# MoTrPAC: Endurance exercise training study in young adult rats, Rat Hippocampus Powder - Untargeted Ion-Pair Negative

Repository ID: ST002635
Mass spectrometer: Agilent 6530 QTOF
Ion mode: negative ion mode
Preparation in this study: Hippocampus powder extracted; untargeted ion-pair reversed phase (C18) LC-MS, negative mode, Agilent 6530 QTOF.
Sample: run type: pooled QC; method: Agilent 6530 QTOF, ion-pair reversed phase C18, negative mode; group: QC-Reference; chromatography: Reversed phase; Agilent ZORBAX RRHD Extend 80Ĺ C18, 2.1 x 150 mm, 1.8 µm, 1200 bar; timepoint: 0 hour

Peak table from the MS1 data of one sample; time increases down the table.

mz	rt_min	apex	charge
1088.992	14.29	1.5e3	-
952.007	14.29	1.3e3	-
546.253	14.29	1.3e3	-
973.009	14.29	1.1e3	-
513.976	14.29	1.0e3	-
938.019	14.29	8.6e2	-
1058.051	14.30	1.3e3	-
1015.040	14.30	1.3e3	-
930.014	14.30	1.1e3	-
916.030	14.30	1.0e3	-
926.035	14.30	8.3e2	-
894.007	14.30	8.3e2	-
1169.013	14.32	2.4e3	-
1165.018	14.32	2.1e3	-
1140.028	14.32	1.9e3	-
1090.013	14.32	1.8e3	1
1034.014	14.32	1.8e3	1
1082.019	14.32	1.8e3	-
1154.025	14.32	1.7e3	-
1180.028	14.32	1.7e3	-
1126.033	14.32	1.6e3	-
1105.011	14.32	1.6e3	-
1113.007	14.32	1.6e3	-
1125.009	14.32	1.6e3	-
1097.011	14.32	1.5e3	-
1048.015	14.32	1.4e3	-
327.187	14.32	1.3e3	-
986.999	14.32	1.2e3	-
1021.004	14.32	1.2e3	-
951.005	14.32	1.1e3	-
495.314	14.32	8.6e2	-
898.016	14.32	8.5e2	-
903.000	14.32	7.8e2	-
900.991	14.32	7.7e2	-
922.995	14.32	7.3e2	-
1176.031	14.34	2.4e3	-
1146.033	14.34	2.1e3	-
1106.020	14.34	2.0e3	-
1128.027	14.34	2.0e3	-
1150.028	14.34	1.9e3	-
1040.012	14.34	1.9e3	-
1066.020	14.34	1.9e3	-
1168.026	14.34	1.8e3	-
1197.011	14.34	1.8e3	-
1099.014	14.34	1.7e3	-
1070.017	14.34	1.7e3	-
984.982	14.34	1.7e3	-
1065.006	14.34	1.7e3	-
1095.005	14.34	1.6e3	-
1030.010	14.34	1.5e3	-
1051.006	14.34	1.3e3	-
1018.019	14.34	1.3e3	1
1001.002	14.34	1.2e3	-
948.013	14.34	1.2e3	-
986.010	14.34	1.2e3	-
469.016	14.34	1.1e3	-
910.985	14.34	9.8e2	-
924.994	14.34	9.1e2	-
968.995	14.34	8.9e2	-
927.009	14.34	8.4e2	-
959.004	14.34	8.2e2	-
592.998	14.34	7.4e2	-
1044.033	14.35	1.3e3	-
940.020	14.35	1.2e3	-
1194.026	14.37	1.8e3	1
1138.025	14.37	1.7e3	-
1054.016	14.37	1.7e3	-
605.042	14.37	1.7e3	-
494.314	14.37	1.6e3	-
1047.011	14.37	1.6e3	-
1016.019	14.37	1.6e3	-
1119.016	14.37	1.6e3	1
1088.022	14.37	1.6e3	-
586.313	14.37	1.5e3	-
1058.018	14.37	1.5e3	-
1022.012	14.37	1.5e3	-
1077.020	14.37	1.4e3	-
1089.008	14.37	1.4e3	-
949.995	14.37	1.4e3	-
1057.016	14.37	1.3e3	-
1003.000	14.37	1.2e3	-
968.013	14.37	1.1e3	-
407.253	14.37	1.1e3	-
896.008	14.37	1.1e3	-
1000.017	14.37	1.0e3	-
992.993	14.37	9.9e2	-
635.989	14.37	9.2e2	-
920.001	14.37	9.2e2	-
1188.029	14.39	2.3e3	-
1184.026	14.39	2.2e3	-
1072.020	14.39	2.1e3	-
1156.027	14.39	2.0e3	-
1062.007	14.39	2.0e3	-
1074.018	14.39	1.8e3	-
1192.021	14.39	1.8e3	-
1186.032	14.39	1.8e3	-
231.938	14.39	1.7e3	-
1132.017	14.39	1.7e3	-
1122.994	14.39	1.7e3	-
350.115	14.39	1.6e3	-
962.014	14.39	1.6e3	1
750.384	14.39	1.6e3	-
1012.017	14.39	1.6e3	-
1008.018	14.39	1.5e3	1
493.320	14.39	1.3e3	-
1087.016	14.39	1.2e3	-
965.008	14.39	1.2e3	-
974.013	14.39	1.2e3	-
1037.006	14.39	1.2e3	-
632.261	14.39	1.1e3	-
916.006	14.39	9.6e2	-
943.001	14.39	8.9e2	-
945.038	14.39	8.7e2	-
895.005	14.39	7.6e2	-
877.987	14.39	7.1e2	-
1152.036	14.40	2.1e3	-
1148.031	14.40	2.0e3	-
1198.031	14.40	1.9e3	-
1162.023	14.40	1.8e3	-
996.001	14.40	1.7e3	1
1060.019	14.40	1.6e3	-
1097.000	14.40	1.5e3	-
928.017	14.40	1.4e3	-
1145.011	14.40	1.2e3	-
1015.004	14.40	1.2e3	-
946.013	14.40	1.1e3	-
589.286	14.40	1.1e3	-
930.995	14.40	1.0e3	-
774.993	14.40	9.6e2	-
1124.176	14.40	8.0e2	-
905.000	14.40	6.8e2	-
468.272	14.42	2.4e3	-
1056.018	14.42	1.8e3	-
1112.036	14.42	1.8e3	-
1166.033	14.42	1.8e3	-
1004.010	14.42	1.7e3	-
1010.001	14.42	1.6e3	-
485.264	14.42	1.6e3	-
1197.029	14.42	1.5e3	-
984.993	14.42	1.5e3	-
723.019	14.42	1.5e3	-
617.279	14.42	1.5e3	-
1068.020	14.42	1.5e3	-
1067.003	14.42	1.4e3	-
1042.157	14.42	1.4e3	-
978.005	14.42	1.4e3	1
1188.170	14.42	1.3e3	-
390.299	14.42	1.3e3	-
988.014	14.42	1.2e3	-
1093.007	14.42	1.2e3	-
974.999	14.42	1.1e3	-
999.009	14.42	1.0e3	-
922.011	14.42	1.0e3	-
933.008	14.42	9.9e2	-
1103.195	14.42	9.5e2	-
787.230	14.44	2.3e3	-
872.206	14.44	2.2e3	-
1114.029	14.44	2.0e3	-
1175.012	14.44	1.8e3	-
1178.029	14.44	1.8e3	-
1084.022	14.44	1.7e3	-
1191.015	14.44	1.6e3	-
801.965	14.44	1.6e3	-
1020.012	14.44	1.5e3	-
957.178	14.44	1.5e3	-
1049.016	14.44	1.3e3	-
648.317	14.44	1.2e3	-
1128.123	14.44	8.4e2	-
882.994	14.44	7.4e2	-
379.148	14.45	2.5e3	-
1122.026	14.45	2.2e3	-
1080.023	14.45	1.8e3	-
1104.023	14.45	1.7e3	-
1002.013	14.45	1.6e3	-
1042.015	14.45	1.5e3	-
1135.033	14.45	1.5e3	-
551.307	14.45	1.3e3	-
976.008	14.45	1.2e3	-
1045.021	14.45	1.1e3	-
461.153	14.45	8.6e2	-
143.988	14.45	8.3e2	-
1092.034	14.47	2.1e3	-
1100.029	14.47	1.9e3	-
1082.036	14.47	1.5e3	-
1163.037	14.47	1.2e3	-
1109.033	14.47	1.2e3	-
932.009	14.47	7.5e2	-
1000.036	14.49	1.2e3	-
939.019	14.49	7.7e2	-
486.865	14.50	1.9e3	-
401.890	14.50	1.7e3	-
1064.017	14.50	1.6e3	-
485.269	14.50	1.6e3	-
574.300	14.50	1.5e3	-
472.327	14.50	1.4e3	-
872.009	14.50	1.4e3	-
1129.009	14.50	1.3e3	-
926.011	14.50	7.4e2	-
1182.031	14.52	1.9e3	-
1172.025	14.52	1.8e3	-
